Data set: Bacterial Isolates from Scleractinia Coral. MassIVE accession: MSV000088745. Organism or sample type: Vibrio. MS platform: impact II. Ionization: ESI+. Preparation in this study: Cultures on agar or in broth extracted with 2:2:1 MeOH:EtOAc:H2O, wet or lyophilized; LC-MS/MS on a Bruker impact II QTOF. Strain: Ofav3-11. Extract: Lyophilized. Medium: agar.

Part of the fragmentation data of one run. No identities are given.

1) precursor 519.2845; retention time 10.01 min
85.0639;6,
220.1692;100,
294.2062;5,
378.2640;29,
476.2394;5,
519.2817;31

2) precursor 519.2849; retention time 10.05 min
85.0645;6,
128.1066;4,
220.1695;100,
276.1953;9,
378.2624;12,
458.2285;6,
476.2399;12,
519.2816;46

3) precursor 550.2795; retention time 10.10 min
98.9837;10,
153.0912;4,
159.1010;7,
220.1696;100,
276.1961;14,
378.2645;12,
518.2534;9,
532.2670;6,
550.2766;47

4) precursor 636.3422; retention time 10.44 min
186.1277;35,
236.1641;7,
304.2269;100,
378.2647;4,
636.3398;59

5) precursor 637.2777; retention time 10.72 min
95.0850;5,
98.9841;11,
155.0101;28,
186.1271;5,
247.0576;7,
311.2579;100

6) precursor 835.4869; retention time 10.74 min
155.0104;5,
271.2264;76,
283.2264;68,
412.2456;77,
424.2457;100,
835.4829;24

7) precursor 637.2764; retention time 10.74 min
98.9845;11,
155.0098;27,
186.1265;5,
229.0465;5,
247.0582;5,
311.2583;100,
637.2738;5

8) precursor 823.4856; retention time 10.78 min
271.2268;84,
412.2456;100,
823.4816;11

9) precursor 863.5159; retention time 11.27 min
155.0097;4,
216.0629;8,
285.2422;94,
297.2426;71,
408.2516;4,
426.2614;78,
438.2610;100,
863.5130;23

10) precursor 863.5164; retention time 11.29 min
155.0105;4,
216.0630;6,
285.2421;87,
297.2425;71,
420.2512;5,
426.2609;82,
438.2609;100,
863.5126;24

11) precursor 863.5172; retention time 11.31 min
155.0099;5,
216.0632;6,
285.2425;69,
297.2425;70,
408.2516;5,
426.2611;76,
438.2612;100,
863.5149;22

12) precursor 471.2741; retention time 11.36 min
81.0702;5,
91.0537;10,
299.2580;100

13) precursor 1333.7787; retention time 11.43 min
285.2422;28,
408.2503;19,
426.2612;100,
851.5140;46,
1333.7754;3

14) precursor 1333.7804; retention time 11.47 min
285.2422;27,
408.2512;19,
426.2614;100,
851.5142;41

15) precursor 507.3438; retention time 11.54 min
147.0913;31,
281.1494;45,
373.2850;5,
505.2524;2,
507.3421;100

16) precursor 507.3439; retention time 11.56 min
147.0914;29,
281.1493;45,
373.2853;4,
507.3422;100

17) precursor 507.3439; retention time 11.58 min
147.0913;34,
281.1495;57,
373.2848;5,
507.3421;100

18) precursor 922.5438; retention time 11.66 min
299.2579;65,
311.2579;100,
440.2771;26,
452.2764;45

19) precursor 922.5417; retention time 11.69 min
299.2585;100,
311.2583;90,
440.2773;38,
452.2771;51

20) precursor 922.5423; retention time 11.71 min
216.0635;4,
299.2582;99,
311.2584;100,
440.2774;38,
452.2773;78

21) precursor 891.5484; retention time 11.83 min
155.0103;4,
216.0630;7,
280.2636;5,
299.2581;84,
311.2583;71,
422.2670;4,
434.2662;4,
440.2770;73,
452.2767;100,
891.5443;24

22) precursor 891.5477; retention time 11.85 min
155.0094;4,
216.0625;7,
268.2626;4,
280.2630;5,
299.2574;78,
311.2574;71,
379.2235;3,
422.2662;4,
434.2667;5,
440.2761;77,
452.2762;100,
891.5435;23

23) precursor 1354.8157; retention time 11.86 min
311.2576;8,
434.2661;8,
452.2766;100,
903.5445;14,
1354.8125;12

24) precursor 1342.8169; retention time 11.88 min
299.2582;4,
311.2581;7,
422.2674;3,
434.2665;8,
440.2764;40,
452.2769;100,
891.5456;14,
903.5465;9,
1342.8132;17

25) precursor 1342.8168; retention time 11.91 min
311.2582;7,
422.2657;4,
434.2684;7,
440.2779;51,
452.2782;100,
891.5454;15,
903.5457;9,
1342.8162;19

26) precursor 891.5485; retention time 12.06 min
155.0102;5,
216.0634;8,
268.2640;4,
280.2634;5,
299.2583;64,
311.2583;68,
379.2249;4,
422.2675;4,
434.2673;4,
440.2775;82,
452.2773;100,
891.5457;24

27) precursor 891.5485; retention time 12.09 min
155.0105;6,
216.0626;8,
299.2585;66,
311.2583;68,
379.2253;4,
422.2670;5,
440.2773;82,
452.2770;100,
891.5454;27

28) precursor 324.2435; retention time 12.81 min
94.0649;18,
136.0754;4,
178.1227;8,
220.1695;100,
221.1724;26,
238.1803;4,
290.2046;7,
304.2272;9,
322.2375;40

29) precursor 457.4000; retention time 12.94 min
70.0650;15,
88.0751;3,
112.0749;6,
116.0704;39,
457.3992;100

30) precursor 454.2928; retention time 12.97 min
70.0648;32,
83.0849;9,
116.0703;100,
313.2746;20

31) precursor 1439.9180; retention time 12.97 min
339.2899;18,
462.2982;12,
480.3090;100,
959.6073;24

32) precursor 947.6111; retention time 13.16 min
155.0108;4,
216.0633;13,
327.2894;86,
339.2901;79,
450.3006;6,
468.3091;81,
480.3087;100,
947.6093;47

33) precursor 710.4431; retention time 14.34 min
95.0859;4,
259.1730;100,
569.4237;13,
710.4421;30

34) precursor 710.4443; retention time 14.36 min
83.0858;4,
259.1728;100,
569.4242;14,
710.4408;31

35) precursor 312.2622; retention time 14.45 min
69.0692;41,
83.0855;75,
95.0854;100,
97.1010;47,
121.1009;55

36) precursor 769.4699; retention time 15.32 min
97.1014;4,
287.2039;100,
597.4537;29,
769.4678;14

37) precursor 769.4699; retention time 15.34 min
97.1006;4,
287.2035;100,
597.4526;34,
769.4666;13

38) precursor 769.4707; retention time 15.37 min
83.0851;4,
259.1725;9,
287.2035;100,
597.4534;36,
769.4681;16

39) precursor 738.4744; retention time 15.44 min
287.2038;100,
597.4534;11,
738.4717;33

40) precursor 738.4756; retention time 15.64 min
97.1010;4,
121.1014;4,
259.1726;30,
287.2042;100,
332.2584;25,
597.4523;15,
738.4714;49

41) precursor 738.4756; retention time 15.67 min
83.0854;5,
121.1012;3,
259.1729;20,
287.2039;100,
332.2587;23,
597.4528;12,
738.4724;41

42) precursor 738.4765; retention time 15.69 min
97.1010;4,
259.1727;18,
287.2043;100,
332.2582;22,
597.4547;13,
738.4726;43

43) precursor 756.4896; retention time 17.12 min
115.0870;5,
220.1696;100,
276.1981;7,
304.2274;9,
322.2375;13,
348.2533;100,
614.4757;9

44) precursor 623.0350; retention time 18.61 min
306.2416;85,
393.9716;44,
540.0063;100

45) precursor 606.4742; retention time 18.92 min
168.1392;4,
206.1542;5,
208.1697;4,
236.1653;17,
274.2175;8,
302.2115;19,
320.2224;25,
334.2379;77,
352.2486;100,
606.4723;72

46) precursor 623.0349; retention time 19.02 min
159.0807;7,
193.0427;5,
215.1431;17,
223.0523;70,
241.0625;10,
271.2061;27,
279.1145;59,
297.1256;10,
335.1775;17,
453.1232;26,
509.1861;39,
565.2473;23,
621.3104;100

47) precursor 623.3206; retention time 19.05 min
175.0147;8,
205.0411;4,
215.1433;15,
223.0520;100,
241.0626;16,
271.2050;16,
279.1142;49,
297.1247;10,
321.0309;4,
335.1769;14,
453.1219;15,
509.1854;19,
565.2471;27,
621.3086;71

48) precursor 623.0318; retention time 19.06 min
159.0811;8,
223.0516;100,
241.0622;15,
271.2070;34,
279.1146;86,
335.1773;22,
453.1227;38,
509.1849;53,
565.2472;32
